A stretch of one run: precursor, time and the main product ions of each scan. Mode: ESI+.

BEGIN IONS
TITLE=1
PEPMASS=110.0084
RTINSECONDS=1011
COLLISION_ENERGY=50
68.050 999
42.024 885
94.426 790
97.602 789
62.338 737
62.391 713
END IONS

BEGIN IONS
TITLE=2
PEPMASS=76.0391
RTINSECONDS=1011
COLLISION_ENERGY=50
76.039 999
44.803 582
50.190 535
47.754 499
END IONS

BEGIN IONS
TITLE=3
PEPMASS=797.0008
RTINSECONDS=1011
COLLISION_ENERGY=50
794.750 999
END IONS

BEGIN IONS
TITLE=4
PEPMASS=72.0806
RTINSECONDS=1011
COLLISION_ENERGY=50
72.081 999
55.054 265
END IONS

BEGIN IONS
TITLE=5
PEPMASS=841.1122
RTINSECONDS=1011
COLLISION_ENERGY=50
841.388 999
885.989 946
END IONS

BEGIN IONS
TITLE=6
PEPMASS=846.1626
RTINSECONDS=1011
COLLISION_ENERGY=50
110.072 999
120.080 317
477.915 301
335.011 296
129.103 286
704.685 270
END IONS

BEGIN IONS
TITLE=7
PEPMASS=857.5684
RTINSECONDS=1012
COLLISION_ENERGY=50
851.685 999
661.409 880
END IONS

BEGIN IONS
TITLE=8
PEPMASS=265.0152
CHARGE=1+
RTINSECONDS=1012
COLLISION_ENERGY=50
200.973 999
84.550 528
89.102 451
95.138 430
51.356 411
END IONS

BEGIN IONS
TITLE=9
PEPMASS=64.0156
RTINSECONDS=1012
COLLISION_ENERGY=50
56.771 999
END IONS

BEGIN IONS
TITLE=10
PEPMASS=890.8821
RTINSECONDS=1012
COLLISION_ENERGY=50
430.793 999
END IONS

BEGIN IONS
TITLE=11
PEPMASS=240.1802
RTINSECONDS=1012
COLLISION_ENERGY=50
84.960 999
134.737 994
113.615 977
60.913 906
73.186 842
91.398 834
END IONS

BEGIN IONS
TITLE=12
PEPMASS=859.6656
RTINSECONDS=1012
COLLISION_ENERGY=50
659.280 999
665.924 952
END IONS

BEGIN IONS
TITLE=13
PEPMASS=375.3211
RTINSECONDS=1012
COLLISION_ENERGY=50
114.152 999
79.042 960
77.921 854
189.156 854
END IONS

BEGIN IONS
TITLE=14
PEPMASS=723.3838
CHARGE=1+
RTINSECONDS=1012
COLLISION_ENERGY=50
110.072 999
86.097 594
120.081 460
477.141 456
112.921 369
163.883 362
END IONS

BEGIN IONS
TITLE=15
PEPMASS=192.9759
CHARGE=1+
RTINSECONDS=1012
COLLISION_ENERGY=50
120.478 999
63.002 891
48.814 876
109.616 807
81.070 781
53.276 755
END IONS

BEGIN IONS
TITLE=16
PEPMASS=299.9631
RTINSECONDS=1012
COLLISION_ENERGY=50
137.209 999
260.376 891
139.984 889
79.403 861
END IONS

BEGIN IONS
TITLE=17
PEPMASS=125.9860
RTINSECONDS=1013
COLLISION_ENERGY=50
108.045 999
96.176 585
40.932 551
46.749 478
END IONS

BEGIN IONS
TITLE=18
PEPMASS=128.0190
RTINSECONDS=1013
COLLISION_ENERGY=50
82.065 999
85.077 315
95.285 296
73.826 285
61.598 275
51.693 263
76.308 261
47.343 253
74.631 244
END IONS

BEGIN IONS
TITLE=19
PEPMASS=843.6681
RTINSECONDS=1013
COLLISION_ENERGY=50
675.640 999
END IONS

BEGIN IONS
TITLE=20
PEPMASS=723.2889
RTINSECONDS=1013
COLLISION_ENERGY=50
110.071 999
84.081 652
86.096 634
129.102 629
84.924 428
94.090 399
END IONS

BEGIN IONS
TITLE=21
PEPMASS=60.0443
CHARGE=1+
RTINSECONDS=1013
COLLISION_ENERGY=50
60.044 999
43.018 385
42.034 23
END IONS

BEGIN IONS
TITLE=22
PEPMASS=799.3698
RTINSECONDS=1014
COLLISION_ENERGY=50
524.330 999
END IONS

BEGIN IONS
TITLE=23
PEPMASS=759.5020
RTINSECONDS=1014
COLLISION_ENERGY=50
576.402 999
677.099 822
END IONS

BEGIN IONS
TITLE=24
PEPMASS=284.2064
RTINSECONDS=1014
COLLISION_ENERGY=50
152.657 999
65.006 981
181.078 929
273.388 920
END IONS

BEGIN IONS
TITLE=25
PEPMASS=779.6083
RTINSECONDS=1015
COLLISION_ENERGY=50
4089.226 999
1549.604 785
END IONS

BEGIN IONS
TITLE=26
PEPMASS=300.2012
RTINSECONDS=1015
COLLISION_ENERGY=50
67.986 999
235.923 968
78.934 878
140.888 786
100.879 779
190.983 769
226.032 765
297.808 761
76.910 758
109.997 737
210.864 737
194.828 727
115.935 723
176.840 716
96.919 694
94.864 691
70.068 674
84.905 665
76.042 660
297.855 644
173.191 642
END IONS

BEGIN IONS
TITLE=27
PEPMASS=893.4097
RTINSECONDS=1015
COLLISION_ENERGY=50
432.987 999
530.123 977
479.490 859
426.334 830
506.128 822
733.013 817
792.453 804
857.516 793
561.166 757
866.284 750
547.420 745
406.990 738
442.587 737
511.329 711
488.440 710
585.518 698
455.074 675
END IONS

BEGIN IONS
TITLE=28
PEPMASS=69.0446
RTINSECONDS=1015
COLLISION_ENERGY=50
69.045 999
52.359 113
END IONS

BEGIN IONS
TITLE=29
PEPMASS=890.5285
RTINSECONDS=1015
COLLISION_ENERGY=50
580.886 999
END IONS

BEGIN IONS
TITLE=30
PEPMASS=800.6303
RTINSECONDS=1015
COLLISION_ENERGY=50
84.081 999
86.096 987
110.071 966
129.103 443
163.050 371
END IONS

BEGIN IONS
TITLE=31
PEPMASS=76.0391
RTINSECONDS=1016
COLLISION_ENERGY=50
76.040 999
59.588 546
59.541 524
72.376 505
51.760 500
END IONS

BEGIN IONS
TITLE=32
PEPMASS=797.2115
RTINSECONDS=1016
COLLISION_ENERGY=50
622.190 999
494.853 955
END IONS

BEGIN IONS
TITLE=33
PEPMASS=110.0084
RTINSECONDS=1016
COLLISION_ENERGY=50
60.110 999
58.306 921
81.144 891
66.480 863
87.577 807
66.752 802
END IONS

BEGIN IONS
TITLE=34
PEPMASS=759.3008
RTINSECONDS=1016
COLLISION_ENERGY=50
1661.639 999
994.592 981
1159.934 942
END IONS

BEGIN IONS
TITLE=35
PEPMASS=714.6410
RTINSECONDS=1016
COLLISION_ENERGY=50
429.531 999
490.686 975
422.917 946
577.910 921
674.376 897
471.475 863
630.290 846
618.735 844
573.971 798
424.679 791
467.089 791
599.032 780
533.103 747
601.555 746
END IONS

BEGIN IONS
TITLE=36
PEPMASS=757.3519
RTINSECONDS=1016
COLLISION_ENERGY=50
110.071 999
84.081 586
86.096 455
120.081 338
393.331 260
END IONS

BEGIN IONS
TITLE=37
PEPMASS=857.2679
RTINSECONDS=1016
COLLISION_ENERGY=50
913.705 999
931.801 801
3647.527 670
2740.157 584
END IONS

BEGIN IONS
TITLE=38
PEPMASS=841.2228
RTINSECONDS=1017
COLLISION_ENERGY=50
767.450 999
669.213 769
END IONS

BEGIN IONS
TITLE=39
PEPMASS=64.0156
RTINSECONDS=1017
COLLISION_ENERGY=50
58.465 999
43.940 906
60.459 874
END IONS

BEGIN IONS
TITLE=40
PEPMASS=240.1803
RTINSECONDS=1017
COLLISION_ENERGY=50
228.432 999
81.273 617
67.909 571
67.178 524
83.434 506
172.560 499
122.425 490
64.765 475
END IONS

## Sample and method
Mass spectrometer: Thermo Orbitrap Exploris 240
Run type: pooled QC
Sample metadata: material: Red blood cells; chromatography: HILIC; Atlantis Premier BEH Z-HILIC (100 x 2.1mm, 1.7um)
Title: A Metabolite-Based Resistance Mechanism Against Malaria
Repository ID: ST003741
